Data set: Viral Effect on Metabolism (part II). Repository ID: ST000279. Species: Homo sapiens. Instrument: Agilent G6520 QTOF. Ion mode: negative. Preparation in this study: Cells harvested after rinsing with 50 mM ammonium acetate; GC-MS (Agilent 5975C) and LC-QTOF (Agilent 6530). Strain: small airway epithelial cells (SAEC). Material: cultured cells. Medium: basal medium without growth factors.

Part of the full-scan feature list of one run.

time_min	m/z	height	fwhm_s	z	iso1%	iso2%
13.72	624.406	1.2e3	10	-	-	-
13.74	365.228	2.1e3	59	-	-	-
13.74	235.181	1.4e3	113	-	-	-
13.75	448.267	1.9e3	84	-	-	-
13.75	490.284	1.4e3	37	-	-	-
13.75	310.878	1.3e3	19	-	-	-
13.77	260.881	2.0e3	36	-	-	-
13.77	262.075	1.8e3	42	-	-	-
13.77	330.984	1.5e3	51	-	-	-
13.77	583.345	1.4e3	14	-	-	-
13.77	624.399	1.3e3	5	-	-	-
13.79	497.276	1.5e3	27	-	-	-
13.79	608.378	1.3e3	9	-	-	-
13.79	339.034	1.2e3	27	-	-	-
13.79	501.274	1.2e3	5	-	-	-
13.80	325.019	2.1e3	41	-	-	-
13.80	334.143	1.6e3	41	-	-	-
13.80	420.259	1.3e3	7	-	-	-
13.80	258.924	1.1e3	12	-	-	-
13.84	663.357	1.6e3	49	-	-	-
13.84	255.028	1.4e3	11	-	-	-
13.84	318.147	1.3e3	51	-	-	-
13.85	140.943	1.2e3	10	-	-	-
13.85	530.298	1.1e3	7	-	-	-
13.87	220.065	2.3e3	86	-	-	-
13.89	265.145	1.7e3	7	-	-	-
13.90	192.070	1.7e3	84	-	-	-
13.90	180.992	1.4e3	37	-	-	-
13.90	501.264	1.4e3	13	-	-	-
13.90	342.826	1.3e3	59	-	-	-
13.90	502.248	1.1e3	6	-	-	-
13.92	351.094	2.2e3	44	-	-	-
13.92	205.053	2.2e3	88	-	-	-
13.92	445.273	1.3e3	37	-	-	-
13.92	276.222	1.1e3	49	-	-	-
13.94	222.888	1.6e3	72	-	-	-
13.94	280.983	1.4e3	20	-	-	-
13.94	156.988	1.1e3	9	-	-	-
13.95	325.020	1.9e3	47	-	-	-
13.95	174.960	1.4e3	11	-	-	-
13.95	530.306	1.2e3	35	-	-	-
13.97	304.170	2.1e3	83	-	-	-
13.97	313.082	2.0e3	11	-	-	-
13.97	477.320	1.2e3	25	-	-	-
13.99	514.300	3.1e3	85	-	-	-
13.99	297.107	2.6e3	7	-	-	-
13.99	635.358	1.8e3	40	-	-	-
13.99	263.105	1.4e3	28	-	-	-
13.99	502.255	1.3e3	46	-	-	-
13.99	176.982	1.3e3	34	-	-	-
13.99	419.249	1.3e3	13	-	-	-
13.99	505.280	1.2e3	34	-	-	-
13.99	257.112	1.2e3	11	-	-	-
13.99	377.188	1.1e3	31	-	-	-
13.99	495.274	1.1e3	21	-	-	-
14.00	475.300	2.3e3	86	-	-	-
14.02	515.293	2.3e3	46	-	-	-
14.02	330.981	1.5e3	13	-	-	-
14.02	533.266	1.1e3	5	-	-	-
14.04	174.059	2.7e3	88	-	-	-
14.04	414.253	2.1e3	87	-	-	-
14.04	418.252	1.9e3	56	-	-	-
14.04	244.906	1.7e3	77	-	-	-
14.04	497.274	1.5e3	41	-	-	-
14.04	445.279	1.5e3	6	-	-	-
14.04	564.344	1.2e3	47	-	-	-
14.04	603.346	1.1e3	75	-	-	-
14.05	274.102	2.0e3	14	-	-	-
14.05	345.089	1.4e3	75	-	-	-
14.05	490.291	1.3e3	10	-	-	-
14.05	486.252	1.1e3	17	-	-	-
14.07	391.247	2.1e3	77	-	-	-
14.07	513.286	1.7e3	42	-	-	-
14.07	488.961	1.6e3	30	-	-	-
14.07	531.287	1.2e3	13	-	-	-
14.07	499.279	1.1e3	14	-	-	-
14.07	146.044	1.1e3	12	-	-	-
14.09	271.021	2.1e3	10	-	-	-
14.09	460.301	1.6e3	20	-	-	-
14.09	271.079	1.6e3	81	-	-	-
14.09	516.290	1.2e3	26	-	-	-
14.10	491.275	1.1e3	12	-	-	-
14.10	273.020	1.1e3	12	-	-	-
14.12	202.054	3.3e3	85	-	-	-
14.12	253.070	1.8e3	37	-	-	-
14.12	450.310	1.7e3	59	-	-	-
14.12	445.051	1.2e3	12	-	-	-
14.14	236.862	2.5e3	62	-	-	-
14.14	583.349	1.9e3	54	-	-	-
14.14	380.975	1.6e3	38	-	-	-
14.14	511.281	1.5e3	9	-	-	-
14.14	365.110	1.3e3	57	-	-	-
14.14	72.970	1.3e3	75	-	-	-
14.14	533.253	1.1e3	8	-	-	-
14.15	291.102	2.5e3	83	-	-	-
14.15	474.275	1.5e3	35	-	-	-
14.15	258.921	1.5e3	55	-	-	-
14.17	351.095	1.7e3	30	-	-	-
14.17	276.854	1.6e3	72	-	-	-
14.17	369.100	1.2e3	43	-	-	-
14.19	565.319	1.2e3	34	-	-	-
14.19	624.399	1.1e3	11	-	-	-
14.19	176.982	1.1e3	73	-	-	-
14.20	463.276	2.2e3	9	-	-	-
14.20	472.253	1.6e3	51	-	-	-
14.20	445.273	1.5e3	9	-	-	-
14.20	444.245	1.4e3	58	-	-	-
14.20	592.330	1.4e3	75	-	-	-
14.22	61.989	2.0e3	86	-	-	-
14.22	404.231	1.4e3	51	-	-	-
14.22	286.048	1.2e3	32	-	-	-
14.24	289.117	2.2e3	10	-	-	-
14.24	490.289	1.5e3	13	-	-	-
14.24	215.036	1.1e3	86	-	-	-
14.25	380.978	1.3e3	11	-	-	-
14.25	420.247	1.3e3	8	-	-	-
14.25	625.396	1.2e3	72	-	-	-
14.25	619.333	1.1e3	46	-	-	-
14.25	665.337	1.1e3	54	-	-	-
14.27	446.253	1.3e3	5	-	-	-
14.27	430.249	1.1e3	23	-	-	-
14.29	406.247	1.3e3	61	-	-	-
14.29	505.275	1.1e3	34	-	-	-
14.30	210.915	1.7e3	59	-	-	-
14.30	445.278	1.5e3	25	-	-	-
14.30	485.254	1.1e3	6	-	-	-
14.30	491.276	1.1e3	11	-	-	-
14.30	140.941	1.1e3	44	-	-	-
14.32	274.053	2.1e3	85	-	-	-
14.34	261.127	1.5e3	83	-	-	-
14.34	156.949	1.3e3	11	-	-	-
14.34	409.278	1.1e3	38	-	-	-
14.34	423.272	1.1e3	57	-	-	-
14.35	277.056	1.3e3	56	-	-	-
14.37	263.039	2.7e3	76	-	-	-
14.37	418.252	1.8e3	32	-	-	-
14.37	375.180	1.7e3	44	-	-	-
14.37	608.382	1.6e3	88	-	-	-
14.37	511.272	1.4e3	21	-	-	-
14.37	462.282	1.4e3	11	-	-	-
14.37	563.357	1.1e3	15	-	-	-
14.39	271.023	2.0e3	18	-	-	-
14.39	263.103	1.4e3	23	-	-	-
14.39	621.353	1.2e3	33	-	-	-
14.40	194.940	1.6e3	85	-	-	-
14.40	258.039	1.1e3	11	-	-	-
14.42	755.456	1.2e3	91	-	-	-
14.44	334.143	1.4e3	42	-	-	-
14.44	490.294	1.4e3	7	-	-	-
14.44	444.250	1.3e3	25	-	-	-
14.44	565.318	1.2e3	8	-	-	-
14.45	450.311	1.6e3	59	-	-	-
14.45	444.244	1.4e3	19	-	-	-
14.45	446.253	1.3e3	10	-	-	-
14.45	318.261	1.2e3	52	-	-	-
14.47	517.289	1.5e3	7	-	-	-
14.47	533.263	1.1e3	7	-	-	-
14.49	503.277	1.6e3	17	-	-	-
14.49	392.239	1.4e3	52	-	-	-
14.49	477.323	1.3e3	19	-	-	-
14.49	419.251	1.1e3	14	-	-	-
14.50	460.305	1.6e3	6	-	-	-
14.50	253.217	1.3e3	32	-	-	-
14.50	445.270	1.1e3	10	-	-	-
14.52	471.264	1.6e3	38	-	-	-
14.52	339.034	1.4e3	37	-	-	-
14.52	254.023	1.3e3	64	-	-	-
14.52	624.403	1.2e3	20	-	-	-
14.52	397.152	1.1e3	63	-	-	-
14.54	463.284	2.4e3	84	-	-	-
14.55	230.993	1.6e3	11	-	-	-
14.55	195.034	1.6e3	57	-	-	-
14.57	196.995	2.2e3	86	-	-	-
14.57	241.217	1.4e3	136	-	-	-
14.57	513.292	1.4e3	10	-	-	-
14.57	446.263	1.2e3	8	-	-	-
14.57	530.301	1.1e3	11	-	-	-
14.57	531.294	1.1e3	8	-	-	-
14.59	262.076	1.5e3	14	-	-	-
14.60	235.180	1.1e3	27	-	-	-
14.64	262.083	1.7e3	6	-	-	-
14.67	717.061	1.4e3	18	1	38	-
14.67	430.971	1.1e3	27	-	-	-
14.69	310.072	2.1e3	14	-	-	-
14.69	696.080	1.8e3	15	1	71	25
14.69	304.058	1.5e3	11	-	-	-
14.69	733.032	1.5e3	19	-	-	-
14.69	986.187	1.5e3	12	1	50	36
14.69	1004.161	1.2e3	12	1	45	-
14.70	197.056	2.9e3	13	-	-	-
14.70	242.079	2.3e3	17	-	-	-
14.70	185.057	2.2e3	12	-	-	-
14.70	1018.134	2.2e3	13	-	-	-
14.70	691.069	1.8e3	14	-	-	-
14.70	690.072	1.4e3	13	-	-	-
14.70	1020.137	1.3e3	11	-	-	-
14.72	179.046	2.8e3	13	-	-	-
14.72	679.104	2.6e3	17	1	36	21
14.72	167.046	2.4e3	17	-	-	-
14.72	996.150	2.4e3	12	1	39	42
